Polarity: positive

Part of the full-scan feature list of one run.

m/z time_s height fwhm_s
525.516 1036 4.8e1 8
506.464 1036 4.6e1 8
547.497 1036 4.5e1 3
129.986 1036 4.2e1 10
573.514 1036 4.1e1 10
571.487 1036 4.1e1 7
519.462 1036 3.6e1 11
541.559 1036 3.5e1 3
715.687 1036 3.0e1 6
326.875 1036 3.0e1 3
782.739 1036 2.0e1 4
551.524 1036 7.1e1 6
508.485 1036 6.9e1 6
553.537 1036 6.3e1 6
506.473 1036 4.8e1 4
744.731 1036 4.3e1 6
393.297 1036 3.4e1 15
492.454 1036 2.8e1 4
573.506 1037 6.1e1 8
572.505 1037 5.3e1 3
684.645 1037 5.2e1 4
717.709 1037 3.4e1 6
685.658 1037 3.1e1 9
476.410 1037 2.1e1 10
546.497 1037 6.9e1 28
498.496 1037 5.3e1 8
543.452 1037 2.7e1 3
721.741 1037 2.4e1 3
532.379 1037 2.4e1 4
713.695 1037 1.9e1 4
706.701 1038 5.9e1 9
406.329 1038 5.3e1 12
570.584 1038 5.1e1 6
669.612 1038 3.8e1 5
802.801 1038 3.6e1 5
400.323 1038 3.1e1 3
625.516 1038 2.9e1 4
513.403 1038 2.0e1 2
686.645 1038 7.2e1 3
665.663 1038 6.1e1 5
702.869 1038 6.1e1 5
355.283 1038 5.1e1 9
441.307 1038 3.6e1 10
507.469 1038 3.6e1 7
505.449 1038 3.0e1 7
744.749 1038 2.9e1 3
685.205 1038 2.6e1 4
530.838 1038 2.4e1 7
466.446 1038 2.4e1 3
755.736 1038 1.5e1 5
508.491 1039 5.8e1 5
643.589 1039 5.6e1 6
694.718 1039 4.7e1 7
186.147 1039 2.2e1 4
532.475 1039 6.5e1 4
770.850 1039 5.2e1 8
569.575 1039 4.7e1 4
732.723 1039 4.5e1 27
625.559 1039 4.0e1 3
667.693 1039 3.0e1 5
733.752 1039 2.2e1 4
463.400 1039 1.4e1 3
537.517 1040 5.7e1 8
413.264 1040 5.4e1 5
721.588 1040 4.9e1 3
657.599 1040 4.6e1 3
509.488 1040 3.6e1 13
464.420 1040 2.0e1 5
102.128 1040 1.3e1 6
496.480 1040 6.2e1 13
549.508 1040 5.7e1 7
494.468 1040 4.5e1 9
490.434 1040 3.1e1 4
147.932 1040 2.4e1 15
619.440 1040 2.4e1 7
514.437 1040 1.7e1 5
803.799 1040 1.6e1 3
722.737 1041 3.8e1 5
605.913 1041 3.4e1 3
481.444 1041 2.1e1 8
702.687 1041 6.9e1 5
487.369 1041 6.9e1 4
547.496 1041 5.4e1 5
523.503 1041 5.2e1 8
482.468 1041 4.1e1 7
447.906 1041 2.3e1 6
456.435 1041 2.0e1 4
600.547 1042 6.8e1 7
587.521 1042 4.8e1 7
671.622 1042 4.5e1 6
149.930 1042 2.2e1 7
385.283 1042 2.0e1 9
539.529 1042 6.9e1 27
561.503 1042 5.5e1 4
838.831 1042 5.4e1 22
764.524 1042 3.9e1 6
683.606 1042 3.9e1 3
906.811 1042 3.4e1 9
575.409 1042 3.3e1 6
654.699 1042 3.1e1 5
530.848 1042 3.0e1 6
495.464 1042 2.6e1 7
766.715 1042 2.5e1 5
798.782 1042 1.8e1 5
512.516 1043 6.8e1 29
651.663 1043 5.0e1 3
484.484 1043 3.8e1 5
480.447 1043 3.7e1 11
710.662 1043 3.6e1 3
738.687 1043 3.2e1 3
468.446 1043 3.1e1 6
684.637 1043 6.3e1 7
716.692 1043 5.5e1 18
545.466 1043 4.4e1 5
492.448 1043 4.4e1 10
657.611 1043 4.3e1 5
304.977 1043 1.9e1 11
217.108 1043 1.7e1 3
770.823 1044 7.2e1 7
706.711 1044 5.9e1 4
525.509 1044 5.0e1 3
570.487 1044 4.2e1 5
906.824 1044 3.4e1 9
486.506 1044 2.2e1 3
1013.806 1044 1.6e1 4
690.687 1044 7.1e1 8
498.500 1044 6.2e1 14
615.546 1044 6.2e1 6
643.585 1044 5.2e1 5
488.386 1044 4.2e1 5
497.472 1044 3.0e1 5
341.259 1044 2.7e1 6
491.426 1044 2.2e1 4
788.797 1044 1.3e1 3
520.488 1045 6.6e1 7
704.692 1045 6.6e1 20
561.514 1045 6.1e1 17
641.567 1045 5.2e1 8
541.551 1045 5.1e1 6
513.522 1045 3.1e1 7
619.429 1045 2.3e1 4
787.816 1045 1.7e1 4
229.139 1045 1.6e1 5
702.674 1045 6.8e1 12
573.502 1045 4.9e1 4
612.640 1045 4.7e1 3
696.627 1045 4.1e1 4
542.563 1045 3.9e1 3
338.338 1045 3.8e1 16
480.456 1045 3.6e1 6
673.875 1045 3.5e1 4
666.819 1045 3.2e1 10
516.453 1045 2.9e1 5
469.927 1046 5.3e1 9
599.519 1046 3.7e1 3
729.706 1046 3.6e1 3
726.669 1046 3.0e1 6
572.507 1046 5.6e1 6
718.717 1046 5.3e1 4
511.496 1046 3.8e1 5
742.701 1046 3.5e1 4
694.476 1046 3.2e1 5
472.476 1046 1.2e1 7
597.609 1047 5.7e1 15
422.338 1047 4.4e1 6
870.785 1047 2.8e1 7
742.506 1047 2.7e1 7
583.585 1047 5.7e1 4
612.535 1047 4.3e1 4
584.512 1047 4.2e1 8
703.666 1047 4.1e1 4
557.472 1047 3.5e1 4
326.875 1047 3.0e1 20
464.421 1047 2.7e1 6
743.689 1047 2.4e1 4
491.433 1047 2.2e1 6
1006.755 1047 2.1e1 7
680.673 1048 6.6e1 5
496.491 1048 5.2e1 4
484.478 1048 3.2e1 4
479.438 1048 2.4e1 5
447.905 1048 1.6e1 7
698.652 1048 5.9e1 15
742.716 1048 3.3e1 6
466.437 1048 2.9e1 5
586.527 1049 6.2e1 5
532.486 1049 6.0e1 10
506.467 1049 4.7e1 6
809.836 1049 2.6e1 4
569.470 1049 2.1e1 6
1110.774 1049 1.5e1 5
586.536 1049 6.7e1 5
670.612 1049 5.6e1 4
640.568 1049 5.0e1 10
701.650 1049 4.1e1 8
699.640 1049 3.5e1 5
938.755 1049 3.3e1 8
764.520 1049 2.9e1 5
727.688 1049 2.8e1 3
768.741 1049 1.9e1 7
197.970 1049 1.6e1 11
611.618 1050 5.8e1 4
705.695 1050 4.6e1 5
654.583 1050 4.5e1 3
482.474 1050 4.1e1 3
537.909 1050 3.7e1 18
724.652 1050 3.5e1 8
1042.800 1050 2.4e1 7
601.531 1050 7.1e1 5
702.682 1050 7.0e1 3
651.651 1050 6.5e1 6
565.554 1050 6.4e1 3
627.556 1050 4.4e1 5
663.459 1050 3.3e1 4
530.477 1050 2.9e1 4
102.082 1050 2.5e1 3
810.787 1050 1.8e1 3
604.866 1050 1.3e1 7
105.953 1050 1.2e1 5
558.495 1051 5.7e1 18
611.632 1051 5.6e1 11
532.476 1051 4.9e1 11
732.725 1051 4.0e1 8
870.778 1051 3.3e1 4
717.705 1051 3.3e1 17
731.731 1051 2.5e1 6
647.614 1051 7.1e1 9
572.515 1051 6.3e1 14
770.831 1051 5.2e1 4
728.701 1051 4.7e1 4
665.674 1051 4.6e1 3
687.646 1051 4.5e1 4
699.628 1051 4.3e1 4
492.451 1051 3.6e1 4
809.865 1051 2.8e1 4
516.443 1051 2.6e1 4
779.797 1051 1.4e1 5
534.498 1052 7.0e1 7
684.640 1052 6.8e1 6
675.663 1052 5.2e1 4
719.701 1052 4.4e1 7
480.447 1052 4.2e1 5
514.534 1052 3.7e1 7
746.736 1052 3.7e1 13
478.439 1052 2.8e1 5
479.440 1052 2.4e1 4
551.530 1052 6.9e1 34
520.477 1052 6.3e1 6
494.467 1052 5.6e1 14
712.668 1052 4.4e1 14
615.558 1053 6.5e1 9
668.633 1053 6.1e1 3
629.565 1053 5.5e1 13
575.533 1053 5.3e1 6
657.603 1053 5.1e1 4
525.517 1053 4.6e1 11
507.463 1053 3.5e1 5
974.801 1053 3.3e1 5
543.462 1053 2.6e1 3
470.466 1053 2.5e1 4
149.929 1053 2.0e1 6
704.705 1053 6.8e1 5
702.669 1053 6.4e1 4
496.486 1053 5.8e1 10
613.539 1053 5.0e1 10
726.675 1053 3.1e1 9
466.438 1053 3.1e1 5
695.706 1053 2.6e1 8
407.333 1053 1.7e1 9
656.609 1054 6.7e1 15
716.704 1054 5.0e1 7
535.504 1054 4.7e1 6
482.469 1054 4.7e1 6
655.592 1054 4.3e1 14
521.478 1054 4.2e1 4
701.666 1054 4.0e1 6
877.849 1054 2.1e1 3
515.435 1054 1.9e1 5
112.109 1054 1.3e1 5
522.505 1054 7.2e1 7
520.485 1054 6.3e1 8
584.610 1054 4.9e1 7
570.583 1054 4.7e1 6
527.540 1054 2.8e1 7
583.490 1054 2.4e1 6
468.456 1054 2.3e1 5
629.573 1055 5.9e1 8
718.711 1055 4.8e1 9
693.712 1055 3.1e1 5
502.420 1055 1.9e1 3
734.773 1055 7.0e1 5
129.989 1055 4.6e1 31
559.491 1055 3.3e1 4
786.771 1055 1.8e1 6
399.302 1056 3.1e1 3
796.777 1056 2.0e1 4
447.893 1056 1.8e1 8
102.128 1056 7.2e1 3
611.624 1056 5.6e1 5
100.111 1056 3.9e1 4
506.469 1056 3.7e1 4
577.540 1057 5.8e1 8
612.627 1057 5.3e1 4
706.706 1057 5.1e1 2
643.581 1057 4.9e1 6
413.268 1057 4.8e1 4
714.683 1057 4.7e1 6
533.469 1057 3.5e1 3
452.411 1057 2.3e1 4
870.766 1058 4.6e1 8
743.704 1058 1.9e1 8
363.937 1058 1.4e1 4
1246.775 1058 5.9e1 3
469.923 1058 5.7e1 12
647.630 1058 5.3e1 6
558.502 1058 4.8e1 4
525.524 1058 3.5e1 3
975.800 1058 2.9e1 3
703.855 1058 2.7e1 5
854.815 1058 2.0e1 4
1178.772 1059 6.8e1 8
645.593 1059 5.8e1 7
809.853 1059 5.2e1 10
571.497 1059 4.5e1 6
498.504 1059 4.4e1 5
666.812 1059 3.9e1 4
1006.748 1059 3.5e1 8
534.493 1059 6.4e1 6
661.641 1059 4.8e1 5
945.828 1059 3.5e1 7
922.799 1059 2.7e1 3
840.821 1059 1.9e1 4
700.666 1060 6.2e1 16
802.787 1060 5.1e1 23
741.868 1060 4.3e1 7
877.848 1060 4.2e1 7
1314.747 1060 4.2e1 5
1013.826 1060 3.8e1 8
1382.746 1060 3.7e1 5
687.645 1060 3.3e1 6
1518.701 1060 2.9e1 4
527.525 1060 2.9e1 5
514.524 1060 2.7e1 7
703.866 1060 2.7e1 6
446.883 1060 2.5e1 7
1285.753 1060 2.2e1 6
217.104 1060 1.7e1 14
672.629 1060 7.2e1 10
619.593 1060 6.6e1 7
1246.752 1060 6.4e1 7
671.620 1060 4.2e1 8
1074.744 1060 3.6e1 12
715.681 1060 3.0e1 4
1330.691 1060 1.8e1 3
601.536 1061 6.0e1 13
691.674 1061 5.0e1 6
669.604 1061 4.4e1 4
1081.825 1061 3.1e1 3
1217.779 1061 2.7e1 6
1263.710 1061 1.4e1 4
1654.672 1061 1.4e1 2
637.639 1061 6.4e1 8
661.631 1061 6.3e1 5
673.887 1061 5.5e1 10
570.591 1061 4.4e1 4
938.763 1061 4.4e1 6
720.708 1061 4.0e1 4
839.840 1061 3.0e1 6
492.450 1061 3.0e1 9
491.435 1061 2.1e1 5
719.865 1061 1.8e1 3
1113.761 1061 1.4e1 4
686.656 1062 6.3e1 9
642.588 1062 5.9e1 3
682.626 1062 5.3e1 5
673.632 1062 4.9e1 5
584.610 1062 4.7e1 5
714.694 1062 4.6e1 5
625.643 1062 4.5e1 4
655.579 1062 4.3e1 4
643.596 1062 4.2e1 4
771.850 1062 3.2e1 5
1149.803 1062 2.8e1 3
954.767 1062 1.7e1 6
1482.664 1062 1.4e1 7
600.543 1062 6.3e1 11
677.667 1062 6.2e1 5
537.910 1062 5.4e1 14
561.511 1062 4.8e1 4
518.463 1062 3.4e1 8
711.634 1062 2.4e1 8
481.448 1062 2.0e1 3
583.870 1062 1.6e1 4
626.550 1063 4.8e1 6
605.902 1063 4.7e1 8
494.472 1063 4.2e1 2
533.481 1063 4.1e1 5
839.852 1063 3.1e1 3
480.444 1063 3.0e1 10
545.492 1063 2.4e1 4
